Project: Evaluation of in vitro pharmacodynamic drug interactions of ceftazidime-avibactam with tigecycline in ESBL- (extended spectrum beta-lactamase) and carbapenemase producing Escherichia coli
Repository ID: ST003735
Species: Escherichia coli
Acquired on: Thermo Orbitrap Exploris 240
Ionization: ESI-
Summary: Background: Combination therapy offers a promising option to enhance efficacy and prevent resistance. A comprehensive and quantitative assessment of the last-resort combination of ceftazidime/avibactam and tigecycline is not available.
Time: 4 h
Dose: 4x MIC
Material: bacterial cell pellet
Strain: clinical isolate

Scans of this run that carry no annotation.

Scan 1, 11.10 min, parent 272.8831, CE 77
masses: [72.6606,92.5709,92.7027,99.9261,116.9286]
heights: [1489,1405,1608,4104,10000]

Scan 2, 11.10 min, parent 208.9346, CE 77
masses: [73.1244,78.4316,89.1079,100.1124,100.4029,108.7200,145.2597]
heights: [8140,7539,7388,10000,7671,7144,8594]

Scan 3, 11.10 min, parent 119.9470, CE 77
masses: [57.9404,61.9884,101.9082]
heights: [672,10000,882]

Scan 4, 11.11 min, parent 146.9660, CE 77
masses: [45.9935,61.9884]
heights: [396,10000]

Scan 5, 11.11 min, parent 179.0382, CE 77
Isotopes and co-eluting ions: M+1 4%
masses: [47.5161,51.4616,55.3880,60.4861,82.8999]
heights: [9692,9766,9492,9272,10000]

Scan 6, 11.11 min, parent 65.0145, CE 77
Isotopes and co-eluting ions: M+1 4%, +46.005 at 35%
masses: [65.0146]
heights: [10000]

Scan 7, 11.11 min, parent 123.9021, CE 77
masses: [42.1557,45.5822,55.7499,61.4211,90.2301,123.9023]
heights: [952,959,926,974,983,10000]

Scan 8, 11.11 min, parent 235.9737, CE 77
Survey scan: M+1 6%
masses: [59.0140,88.9750,157.1866,173.0521]
heights: [10000,2583,2549,2469]

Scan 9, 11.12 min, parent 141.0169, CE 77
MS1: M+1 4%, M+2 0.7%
masses: [59.0139]
heights: [10000]

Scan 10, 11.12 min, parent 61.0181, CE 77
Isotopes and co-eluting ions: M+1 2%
masses: [54.9322,61.0181]
heights: [53,10000]

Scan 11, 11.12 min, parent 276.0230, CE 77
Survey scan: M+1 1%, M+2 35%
masses: [168.9937,171.0086,185.0249,196.9999,229.0149]
heights: [10000,7251,2703,2590,4683]

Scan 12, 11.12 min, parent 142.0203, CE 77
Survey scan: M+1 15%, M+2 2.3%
masses: [42.8666,59.0139,60.0172,101.6205]
heights: [1094,9526,10000,1281]

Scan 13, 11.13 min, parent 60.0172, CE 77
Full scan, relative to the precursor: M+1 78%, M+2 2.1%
masses: [60.0172]
heights: [10000]

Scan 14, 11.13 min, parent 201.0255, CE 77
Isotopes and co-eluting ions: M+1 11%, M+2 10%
masses: [59.0139,134.1150,157.0360,201.0258]
heights: [10000,360,695,699]

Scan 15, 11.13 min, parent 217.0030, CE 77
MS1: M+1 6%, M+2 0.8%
masses: [59.0139,100.0830,174.9925,217.0038]
heights: [10000,358,3564,1199]

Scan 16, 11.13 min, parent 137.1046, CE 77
masses: [48.9646,67.9943,94.9810,99.9262,137.1049]
heights: [1028,989,2228,1964,10000]

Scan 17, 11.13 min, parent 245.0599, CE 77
masses: [61.9885,93.9940,113.0173,142.8941,160.0827]
heights: [4819,2427,2734,2595,10000]

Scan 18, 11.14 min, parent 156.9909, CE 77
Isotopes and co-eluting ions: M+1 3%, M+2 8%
masses: [59.0139,110.7408,141.8925]
heights: [10000,547,577]

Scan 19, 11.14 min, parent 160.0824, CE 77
masses: [52.9060,74.0164,85.0594,98.0626,113.0744,115.0892,117.9287,143.0559,160.0826]
heights: [706,871,1338,4128,677,1571,900,2996,10000]

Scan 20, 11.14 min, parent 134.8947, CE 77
masses: [72.0238,99.9258,134.8948]
heights: [176,1599,10000]

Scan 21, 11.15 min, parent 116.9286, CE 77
masses: [73.0294,99.9257,116.9287]
heights: [253,3879,10000]

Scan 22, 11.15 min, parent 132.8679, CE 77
masses: [50.9458,115.0035,132.8680]
heights: [546,837,10000]

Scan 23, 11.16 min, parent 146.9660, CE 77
masses: [45.9935,61.9884]
heights: [434,10000]

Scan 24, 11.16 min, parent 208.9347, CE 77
masses: [71.9306,89.0746,140.1099,146.1432]
heights: [10000,9702,9849,9766]

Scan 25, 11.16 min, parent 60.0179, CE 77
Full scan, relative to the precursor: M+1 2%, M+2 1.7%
masses: [60.0173]
heights: [10000]

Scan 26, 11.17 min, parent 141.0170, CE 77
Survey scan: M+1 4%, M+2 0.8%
masses: [59.0139]
heights: [10000]

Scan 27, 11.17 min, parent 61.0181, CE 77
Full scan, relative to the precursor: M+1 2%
masses: [51.9554,61.0181]
heights: [51,10000]

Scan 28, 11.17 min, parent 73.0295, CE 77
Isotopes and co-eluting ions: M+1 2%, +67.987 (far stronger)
masses: [70.7669,73.0296]
heights: [500,10000]

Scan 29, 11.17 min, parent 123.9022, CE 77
masses: [48.6292,94.0298,95.2429,105.0777,123.9020]
heights: [934,1138,1166,848,10000]

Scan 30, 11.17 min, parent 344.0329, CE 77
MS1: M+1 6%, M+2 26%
masses: [104.0615,128.0364,165.9911,183.0173,310.0470,344.0353]
heights: [5586,10000,6172,6025,6909,7202]

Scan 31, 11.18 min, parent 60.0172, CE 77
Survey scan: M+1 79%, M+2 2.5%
masses: [60.0173]
heights: [10000]

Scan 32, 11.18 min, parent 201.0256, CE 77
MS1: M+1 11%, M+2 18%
masses: [46.8311,59.0139,72.4118,78.5164,157.0372,201.0251]
heights: [326,10000,333,308,448,528]

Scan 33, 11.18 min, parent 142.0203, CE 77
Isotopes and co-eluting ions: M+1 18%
masses: [51.9187,59.0140,60.0174,126.0765]
heights: [1418,9692,10000,1365]

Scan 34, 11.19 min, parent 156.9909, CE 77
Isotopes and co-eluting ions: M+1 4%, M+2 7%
masses: [51.8475,59.0139,112.6021,124.7395]
heights: [499,10000,463,468]

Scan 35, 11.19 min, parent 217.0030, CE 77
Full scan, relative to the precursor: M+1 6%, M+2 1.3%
masses: [59.0139,87.0094,174.9929,175.0891,217.0034]
heights: [10000,395,2957,482,1256]

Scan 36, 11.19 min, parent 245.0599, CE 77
masses: [61.9885,116.0717,128.0357,157.1345,160.0827,201.1260]
heights: [6655,6724,3074,3608,10000,4075]

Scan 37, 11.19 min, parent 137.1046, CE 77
masses: [94.9806,99.9259,137.1046]
heights: [1574,4028,10000]

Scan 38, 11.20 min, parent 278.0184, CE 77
masses: [117.1542,130.0890,170.9882,173.0057,174.9509,215.1243]
heights: [7104,7798,10000,7842,7427,7222]

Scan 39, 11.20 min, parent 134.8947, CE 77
masses: [79.9489,99.9259,134.8949]
heights: [103,1064,10000]

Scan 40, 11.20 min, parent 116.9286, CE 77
masses: [42.1258,57.3260,63.5992,73.0299,99.9259,107.6672,116.9287]
heights: [162,170,181,377,3882,215,10000]

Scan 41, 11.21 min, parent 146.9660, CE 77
masses: [45.9935,61.9884]
heights: [489,10000]

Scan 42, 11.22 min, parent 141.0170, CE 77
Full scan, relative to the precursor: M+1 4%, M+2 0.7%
masses: [59.0139]
heights: [10000]

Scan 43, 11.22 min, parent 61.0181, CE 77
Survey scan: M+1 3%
masses: [61.0181]
heights: [10000]

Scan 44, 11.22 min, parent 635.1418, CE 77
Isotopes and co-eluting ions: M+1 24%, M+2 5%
masses: [82.0100,87.9048,127.0515,128.0354,150.0179,167.0441,181.0596,191.7676,207.0392,221.0544,238.0810,238.1069,250.0819,253.0262,294.0715,328.0585,391.3719,589.8658]
heights: [392,369,475,843,1255,1407,2412,470,1119,1046,2424,436,620,443,1080,10000,385,436]

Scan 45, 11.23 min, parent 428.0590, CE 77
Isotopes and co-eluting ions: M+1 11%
masses: [78.9590,96.9698,100.0236,134.0476,143.9288,307.3506,346.0577]
heights: [10000,1144,1120,2832,1121,1049,2223]

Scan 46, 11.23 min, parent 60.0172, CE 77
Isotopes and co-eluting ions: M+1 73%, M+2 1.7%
masses: [60.0173]
heights: [10000]

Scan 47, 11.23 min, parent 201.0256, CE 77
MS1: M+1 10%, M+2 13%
masses: [59.0139,62.0951,154.0570,166.8228,201.0250]
heights: [10000,386,388,417,542]

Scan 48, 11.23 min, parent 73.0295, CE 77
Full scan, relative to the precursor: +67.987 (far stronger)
masses: [73.0297]
heights: [10000]

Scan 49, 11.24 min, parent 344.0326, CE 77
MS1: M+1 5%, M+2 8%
masses: [90.0502,128.0357,165.9920,183.0179,197.0336,212.8515,223.0126,254.0561,266.0555,310.0478,344.0329]
heights: [3186,10000,6611,9390,8784,4429,4949,5059,4387,6597,6689]

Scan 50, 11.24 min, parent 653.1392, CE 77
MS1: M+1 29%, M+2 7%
masses: [78.9591,96.9698,134.0476,346.0567]
heights: [10000,1846,892,3232]

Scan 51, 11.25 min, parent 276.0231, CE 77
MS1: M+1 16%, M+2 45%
masses: [98.0622,168.9938,171.0098,185.0254,197.0005,229.0149,257.0345]
heights: [2654,9678,10000,4446,5146,4062,3464]
